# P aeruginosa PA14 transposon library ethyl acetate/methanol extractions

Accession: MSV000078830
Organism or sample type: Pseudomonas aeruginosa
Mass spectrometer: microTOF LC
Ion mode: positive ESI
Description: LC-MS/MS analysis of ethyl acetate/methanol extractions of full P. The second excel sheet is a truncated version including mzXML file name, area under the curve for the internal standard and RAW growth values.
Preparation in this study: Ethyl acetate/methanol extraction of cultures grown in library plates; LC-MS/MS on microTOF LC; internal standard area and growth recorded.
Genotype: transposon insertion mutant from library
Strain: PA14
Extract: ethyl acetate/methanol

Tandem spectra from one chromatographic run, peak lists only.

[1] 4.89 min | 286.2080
strong (>30%): 186.059 175.068
medium (5-30%): 202.092 201.082 200.073 189.085 188.075 187.062 176.074 174.060 147.069 146.063
weak (<5%): 203.093 130.067

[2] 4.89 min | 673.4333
strong (>30%): 503.246 381.266 315.111
medium (5-30%): 537.206 528.322 527.330 504.255 382.267 357.201 334.122 333.115 316.122 211.132 169.052

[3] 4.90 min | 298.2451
strong (>30%): 185.087 184.079 172.080 159.072
medium (5-30%): 296.205 212.109 210.096 199.098 198.097 186.093 173.087 168.087 160.078
weak (<5%): 158.066

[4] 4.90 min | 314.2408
strong (>30%): 312.233 188.075 175.066 172.075 159.071 146.066
medium (5-30%): 202.092 198.094 189.080 186.089 184.078 174.059 173.080 147.070

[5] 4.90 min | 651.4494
strong (>30%): 171.142 153.131 135.122
medium (5-30%): 293.125 239.092 189.151 172.143 157.054 154.138 129.055 85.031 83.092 83.053
weak (<5%): 111.116

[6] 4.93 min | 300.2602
strong (>30%): 298.221 159.071
medium (5-30%): 198.093 186.092 185.085 184.080 173.085 172.080 160.075
weak (<5%): 214.125 199.100 187.094

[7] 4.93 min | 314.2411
strong (>30%): 312.233 188.073 176.070 175.066 174.057 146.064
medium (5-30%): 202.090 198.095 189.079 184.082 172.076 160.078 159.067 147.076

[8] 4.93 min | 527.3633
strong (>30%): 381.265 357.192 211.133
medium (5-30%): 503.661 383.262 382.262 379.232 359.197 355.172 229.140 221.032 187.062 169.053 161.021

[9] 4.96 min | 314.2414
strong (>30%): 312.235 188.074 175.067 159.072 146.064
medium (5-30%): 198.096 189.076 186.069 184.077 176.071 174.059 172.079 162.057 147.074

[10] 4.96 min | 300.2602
strong (>30%): 298.221 184.080 159.072
medium (5-30%): 186.094 185.085 173.082 172.080 168.082 160.077
weak (<5%): 214.124 198.096 188.075 176.070 158.063

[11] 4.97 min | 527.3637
strong (>30%): 382.267 381.263 357.190 211.134
medium (5-30%): 391.166 383.264 358.197 305.115 269.102 227.139 212.146 193.118 169.053 84.891

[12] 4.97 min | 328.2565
strong (>30%): 326.251
medium (5-30%): 325.245 260.153 245.100 198.098 197.088 186.092 185.080 173.062 172.078 160.072 159.077 158.066 119.022
